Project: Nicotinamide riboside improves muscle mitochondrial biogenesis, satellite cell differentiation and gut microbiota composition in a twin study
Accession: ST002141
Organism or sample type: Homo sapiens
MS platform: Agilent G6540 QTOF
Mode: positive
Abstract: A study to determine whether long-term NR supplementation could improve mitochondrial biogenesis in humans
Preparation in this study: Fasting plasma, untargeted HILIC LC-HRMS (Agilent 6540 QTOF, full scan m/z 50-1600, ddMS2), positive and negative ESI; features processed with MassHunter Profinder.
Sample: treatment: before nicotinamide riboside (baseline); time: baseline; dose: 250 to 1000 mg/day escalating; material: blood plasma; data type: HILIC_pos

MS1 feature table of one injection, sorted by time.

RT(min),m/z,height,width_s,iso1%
3.24,454.372,5.1e2,4,-
3.24,708.499,4.0e2,7,-
3.25,281.089,8.4e2,4,-
3.25,210.161,5.3e2,3,-
3.25,155.118,4.4e2,4,-
3.26,701.408,1.3e3,5,46
3.26,358.835,9.4e2,3,-
3.26,466.291,8.1e2,4,-
3.26,274.874,8.1e2,2,-
3.26,262.255,5.1e2,4,-
3.26,200.126,4.8e2,6,-
3.27,422.303,9.9e2,4,-
3.27,145.985,8.2e2,65,-
3.27,862.604,7.8e2,2,-
3.27,610.718,7.0e2,3,-
3.27,230.187,5.7e2,6,-
3.27,541.454,5.3e2,6,-
3.27,282.815,4.1e2,3,-
3.28,575.491,8.5e2,6,-
3.28,376.298,6.8e2,4,-
3.28,181.169,5.6e2,5,-
3.28,157.171,4.3e2,9,-
3.29,628.688,2.1e3,7,-
3.29,371.255,1.6e3,9,25
3.29,1466.301,1.0e3,7,-
3.29,543.732,7.0e2,7,-
3.29,233.079,6.6e2,9,-
3.29,326.039,5.5e2,6,-
3.29,462.766,5.1e2,7,-
3.29,1048.000,4.8e2,5,-
3.30,1130.457,2.0e3,7,56
3.30,1300.378,1.9e3,6,53
3.30,1134.453,1.4e3,7,-
3.30,1382.341,1.3e3,7,74
3.30,1218.414,1.2e3,8,32
3.30,401.266,1.2e3,9,-
3.30,546.727,8.8e2,7,-
3.30,1005.513,8.6e2,7,-
3.30,1594.245,8.5e2,6,-
3.30,1425.318,7.4e2,6,-
3.30,1257.403,7.3e2,6,-
3.30,1259.397,6.6e2,5,-
3.30,1256.393,5.0e2,5,-
3.30,649.430,3.9e2,7,-
3.31,415.282,2.0e3,9,-
3.31,1384.340,1.7e3,7,45
3.31,1468.302,1.7e3,6,48
3.31,156.042,1.5e3,9,-
3.31,1552.261,1.4e3,6,57
3.31,1298.378,1.3e3,7,57
3.31,183.005,9.9e2,6,-
3.31,1006.513,9.8e2,5,44
3.31,489.316,9.2e2,7,-
3.31,798.613,9.1e2,7,-
3.31,921.554,8.8e2,6,-
3.31,630.689,8.3e2,7,-
3.31,1341.356,7.9e2,5,103
3.31,1089.474,7.8e2,5,97
3.31,1173.434,7.7e2,5,-
3.31,1593.243,5.1e2,3,-
3.31,1304.373,4.7e2,4,-
3.31,1471.297,4.3e2,5,-
3.32,712.650,2.3e3,7,-
3.32,1214.418,1.8e3,7,-
3.32,1174.434,1.2e3,5,-
3.32,577.369,6.7e2,8,-
3.32,1509.275,5.7e2,4,124
3.32,1131.953,4.7e2,4,84
3.32,1388.339,4.7e2,5,-
3.32,1596.240,4.6e2,5,79
3.32,621.396,4.6e2,7,-
3.32,1004.521,4.3e2,3,-
3.33,503.334,1.8e3,9,53
3.33,357.239,7.4e2,8,-
3.33,1426.314,7.3e2,9,81
3.33,1260.391,4.4e2,5,-
3.34,1470.296,1.1e3,5,-
3.34,1386.338,1.1e3,7,-
3.34,1217.417,1.0e3,6,-
3.34,376.806,8.8e2,7,-
3.34,714.649,8.4e2,7,-
3.34,561.375,7.3e2,7,-
3.34,294.843,6.8e2,7,-
3.34,1472.291,6.3e2,4,-
3.34,402.271,4.7e2,7,-
3.34,1088.478,4.5e2,5,-
3.35,1215.418,8.7e2,6,-
3.35,1258.399,7.9e2,5,-
3.35,605.399,7.6e2,6,-
3.35,879.573,7.4e2,6,-
3.35,533.345,7.4e2,7,-
3.35,922.554,6.4e2,5,-
3.35,1467.305,6.1e2,5,-
3.35,1595.231,5.3e2,4,-
3.35,797.612,5.1e2,4,-
3.35,430.299,4.9e2,4,-
3.35,1512.286,4.4e2,5,-
3.35,1342.858,4.2e2,5,-
3.36,459.308,2.1e3,8,-
3.36,1551.262,6.1e2,4,-
3.36,627.693,4.8e2,4,-
3.36,1303.373,4.7e2,6,-
3.36,1555.260,4.1e2,5,-
3.36,227.157,3.8e2,6,-
3.37,547.361,1.6e3,9,31
3.37,385.272,1.4e3,4,-
3.37,445.292,1.4e3,8,-
3.37,591.387,8.6e2,7,-
3.37,1220.410,4.6e2,7,-
3.38,473.322,1.4e3,7,27
3.38,196.073,1.1e3,3,-
3.38,517.350,7.6e2,9,-
3.38,416.286,5.9e2,6,-
3.38,490.319,4.7e2,5,-
3.39,429.297,1.4e3,9,-
3.39,189.052,9.8e2,4,-
3.39,460.311,5.6e2,9,-
3.39,265.132,4.1e2,8,-
3.40,158.118,1.9e3,5,-
3.40,125.107,1.6e3,6,-
3.40,266.152,7.0e2,3,-
3.40,364.340,6.9e2,6,-
3.40,635.412,5.5e2,4,-
3.40,322.285,4.8e2,12,-
3.41,859.572,1.7e3,2,-
3.41,861.572,1.6e3,2,-
3.41,857.575,1.3e3,3,-
3.41,842.637,1.3e3,2,-
3.41,878.500,1.2e3,2,-
3.41,903.427,1.2e3,2,-
3.41,880.501,1.2e3,2,-
3.41,922.360,1.2e3,3,-
3.41,882.502,1.2e3,2,-
3.41,836.645,1.1e3,3,-
3.41,166.087,1.0e3,4,-
3.41,350.326,9.6e2,5,-
3.41,945.286,9.1e2,4,-
3.41,899.431,8.9e2,3,-
3.41,884.497,8.5e2,5,-
3.41,924.356,8.0e2,4,-
3.41,926.355,6.5e2,5,-
3.41,968.212,6.3e2,3,-
3.41,983.148,6.0e2,3,-
3.41,630.426,4.6e2,3,-
3.42,376.297,2.2e3,4,-
3.42,1010.073,2.0e3,3,-
3.42,1006.079,2.0e3,3,-
3.42,838.642,1.9e3,2,-
3.42,840.639,1.7e3,2,-
3.42,1004.079,1.7e3,3,-
3.42,817.714,1.6e3,2,-
3.42,116.891,1.6e3,5,-
3.42,1012.069,1.3e3,3,-
3.42,784.281,1.3e3,3,-
3.42,901.429,1.1e3,4,-
3.42,815.715,1.0e3,2,-
3.42,55.990,1.0e3,4,-
3.42,796.782,9.5e2,2,-
3.42,966.215,9.2e2,4,-
3.42,964.218,9.0e2,4,-
3.42,244.190,8.5e2,5,-
3.42,985.147,8.4e2,4,-
3.42,821.708,7.9e2,2,-
3.42,782.283,7.3e2,4,-
3.42,1233.873,7.2e2,2,-
3.42,886.488,6.6e2,4,-
3.42,989.143,6.5e2,3,-
3.42,1002.083,6.4e2,4,-
3.42,941.291,6.2e2,3,-
3.42,1209.946,6.1e2,2,-
3.42,947.283,5.8e2,4,-
3.42,1014.066,5.7e2,3,-
3.42,905.427,5.6e2,4,-
3.42,122.055,4.6e2,4,-
3.42,786.277,4.5e2,4,-
3.42,858.212,4.4e2,3,-
3.42,970.207,4.0e2,4,-
3.42,262.252,3.9e2,7,-
3.42,788.273,3.9e2,3,-
3.42,1303.806,3.9e2,2,-
3.43,338.688,2.1e3,15,-
3.43,334.693,2.1e3,13,-
3.43,484.556,1.9e3,4,-
3.43,410.623,1.7e3,5,-
3.43,560.484,1.6e3,4,-
3.43,708.348,1.1e3,4,-
3.43,710.347,9.8e2,4,-
3.43,478.207,9.6e2,3,-
3.43,414.617,8.4e2,9,-
3.43,987.142,7.9e2,4,-
3.43,712.345,7.7e2,4,-
3.43,943.288,7.7e2,4,-
3.43,91.967,7.5e2,4,-
3.43,266.751,6.3e2,4,-
3.43,366.373,5.9e2,4,-
3.43,522.176,5.8e2,2,-
3.43,242.221,5.0e2,4,-
3.43,706.350,4.6e2,9,-
3.44,486.553,1.8e3,12,-
3.44,412.621,1.2e3,13,-
3.44,558.488,1.1e3,5,-
3.44,636.414,8.5e2,6,-
3.44,632.418,7.5e2,5,-
3.44,564.481,7.0e2,5,-
3.44,638.417,6.5e2,6,-
3.44,312.156,6.4e2,4,-
3.44,391.286,4.1e2,2,-
3.44,759.574,4.0e2,3,-
3.45,562.482,1.2e3,10,-
3.45,634.418,9.0e2,12,-
3.45,408.625,8.2e2,5,-
3.45,482.558,7.6e2,4,-
3.45,191.055,5.8e2,4,-
3.45,490.547,4.7e2,4,-
3.45,391.341,4.6e2,3,-
3.46,71.037,7.2e2,7,-
3.46,497.425,4.3e2,7,-
3.47,158.067,7.1e2,4,-
3.47,541.449,4.1e2,6,-
3.52,276.197,9.6e2,11,-
3.52,334.308,5.2e2,14,-
3.52,145.097,4.6e2,10,-
3.53,488.552,1.0e3,9,-
3.53,260.070,5.5e2,7,-
3.53,1012.070,5.0e2,6,-
3.53,556.484,4.6e2,5,-
3.54,173.093,2.0e3,7,-
3.54,225.035,1.5e3,7,-
3.54,366.374,1.3e3,5,-
3.54,488.548,9.1e2,11,-
3.54,101.060,8.8e2,4,-
3.54,464.194,6.6e2,6,-
3.54,260.042,6.3e2,4,-
3.54,472.577,5.8e2,13,-
3.54,227.032,5.7e2,10,-
3.54,490.544,4.9e2,5,-
3.54,266.753,4.8e2,11,-
3.55,264.756,1.9e3,15,-
3.55,336.325,1.9e3,9,24
3.55,1010.069,9.3e2,7,-
3.55,496.340,9.2e2,12,-
3.55,1008.071,8.7e2,5,-
3.55,189.058,8.5e2,5,-
3.55,1006.077,7.9e2,6,-
3.55,408.180,7.6e2,9,-
3.55,594.161,6.5e2,6,-
3.55,219.069,6.2e2,4,-
3.55,193.142,6.0e2,4,-
3.55,987.139,4.9e2,4,-
3.55,213.197,4.9e2,2,-
3.55,782.280,4.9e2,3,-
3.55,620.442,4.6e2,14,-
3.55,114.065,4.5e2,6,-
3.55,983.147,4.1e2,2,-
3.55,290.106,4.1e2,9,-
3.55,760.580,3.9e2,15,-
3.55,786.275,3.9e2,6,104
3.55,524.373,3.8e2,7,-
3.56,116.891,1.5e3,9,-
3.56,283.007,1.2e3,6,-
3.56,312.156,1.1e3,11,-
3.56,205.126,9.7e2,11,-
3.56,758.569,9.1e2,10,70
3.56,391.284,8.1e2,12,-
3.56,285.008,8.0e2,7,-
3.56,318.720,6.5e2,18,-
3.56,396.645,6.5e2,13,-
3.56,546.508,6.4e2,7,-
3.56,506.215,5.4e2,6,-
3.56,316.322,5.2e2,6,-
3.56,966.218,4.9e2,5,-
3.56,271.973,4.8e2,4,-
3.56,153.137,4.8e2,4,-
3.56,694.374,4.6e2,11,-
3.56,692.374,4.5e2,9,-
3.56,184.046,4.4e2,6,-
3.56,275.096,4.1e2,5,-
3.56,301.118,3.9e2,4,-
3.57,337.143,1.7e3,11,-
3.57,244.191,1.0e3,29,-
3.57,990.102,7.8e2,7,-
3.57,992.101,7.5e2,7,-
3.57,547.400,7.0e2,10,-
3.57,542.514,5.6e2,7,-
3.57,520.339,5.4e2,12,-
3.57,363.308,5.0e2,12,-
3.57,277.197,4.9e2,12,-
3.57,770.303,4.6e2,6,-
3.57,187.072,4.4e2,4,-
3.57,435.179,4.1e2,12,-
3.57,398.646,4.0e2,6,-
3.58,376.298,1.9e3,10,-
3.58,340.686,1.1e3,15,-
3.58,269.976,7.9e2,6,-
3.58,246.784,7.4e2,16,-
3.58,994.096,6.9e2,9,-
3.58,266.104,6.4e2,8,-
3.58,585.476,5.0e2,7,-
3.58,504.210,4.9e2,6,-
3.58,228.085,4.8e2,6,-
3.58,786.204,4.6e2,4,-
3.58,484.408,4.2e2,7,-
3.58,901.426,4.2e2,7,-
3.59,158.068,1.8e3,10,-
3.59,338.690,1.8e3,5,-
3.59,470.579,9.7e2,12,-
3.59,364.143,6.6e2,10,-
3.59,988.113,6.0e2,5,-
3.59,466.584,5.0e2,10,-
3.59,557.448,5.0e2,9,-
3.59,322.962,4.9e2,4,-
3.59,1004.084,4.6e2,3,-
3.59,525.141,4.2e2,4,-
3.59,813.717,4.0e2,11,-
3.59,128.070,3.9e2,7,-
3.60,243.288,9.1e2,13,-
3.60,333.300,9.0e2,29,-
3.60,190.824,7.7e2,8,-
3.60,394.649,7.1e2,12,-
3.60,819.709,7.0e2,12,-
3.60,618.444,5.9e2,9,-
3.60,346.133,5.7e2,10,-
3.60,281.250,5.6e2,5,-
3.60,258.101,4.0e2,6,-
3.60,863.564,3.9e2,16,-
3.60,156.112,3.9e2,22,-
3.61,196.023,8.9e2,12,-
3.61,279.031,8.3e2,3,-
3.61,203.065,6.0e2,7,-
3.61,782.571,5.2e2,9,-
3.61,338.145,4.5e2,11,-
3.61,251.186,4.4e2,9,-
3.61,996.097,4.4e2,8,-
3.61,273.737,4.2e2,4,-
3.61,688.523,4.0e2,8,-
3.61,119.088,4.0e2,4,-
3.61,414.620,3.9e2,5,-
3.62,817.713,8.6e2,11,-
3.62,675.676,6.7e2,9,57
3.62,243.134,6.0e2,10,-
3.62,350.112,5.9e2,10,-
3.62,544.511,4.8e2,16,-
3.62,976.126,3.9e2,10,-
3.63,302.124,1.5e3,5,-
3.63,540.449,1.3e3,7,-
3.63,336.318,1.3e3,12,-
3.63,468.581,9.2e2,13,-
3.63,170.854,6.1e2,9,-
3.63,288.230,5.5e2,12,-
3.63,548.503,5.4e2,10,-
3.63,585.354,3.8e2,8,-
3.65,323.052,1.8e3,5,-
3.65,378.323,7.1e2,16,-
3.65,428.340,6.5e2,5,-
3.65,181.134,6.1e2,10,-
3.65,452.606,5.8e2,8,-
3.65,272.233,5.6e2,7,-
3.65,615.086,5.2e2,7,-
3.65,282.278,4.6e2,9,-
3.66,320.717,1.3e3,13,-
3.66,122.081,1.2e3,5,-
3.66,375.098,9.6e2,12,-
3.66,122.095,8.4e2,5,-
3.66,322.714,7.6e2,15,-
3.66,794.782,5.4e2,9,-
3.66,168.124,5.2e2,5,-
3.66,520.337,4.9e2,10,-
3.66,199.064,4.7e2,5,-
3.67,409.372,7.5e2,12,-
3.67,815.713,5.0e2,11,-
3.67,435.318,4.8e2,14,-
3.67,800.781,4.5e2,11,-
3.67,821.704,4.3e2,8,-
3.68,496.421,2.1e3,63,-
3.68,212.144,1.1e3,18,-
3.68,402.098,6.0e2,9,-
3.68,304.061,5.0e2,12,-
3.68,305.047,4.7e2,10,-
3.68,103.050,4.5e2,4,-
3.69,273.049,1.5e3,7,-
3.69,600.468,1.2e3,38,-
3.69,98.919,5.3e2,16,-
3.69,347.315,4.8e2,10,-
3.69,616.453,4.5e2,2,-
3.69,378.673,4.2e2,6,-
3.70,131.117,1.8e3,6,-
3.70,644.495,1.0e3,10,-
3.70,428.383,8.1e2,18,-
3.70,199.129,6.4e2,13,-
3.70,282.147,3.9e2,4,-
3.71,114.091,4.9e2,9,-
3.71,153.138,4.1e2,6,-
3.72,628.498,7.7e2,26,-
3.72,162.058,5.8e2,7,-
3.72,195.149,5.7e2,6,-
3.72,381.340,5.6e2,24,-
3.72,710.209,4.0e2,18,-
3.72,150.127,4.0e2,4,-
3.73,557.443,9.2e2,6,-
3.73,244.786,6.7e2,15,-
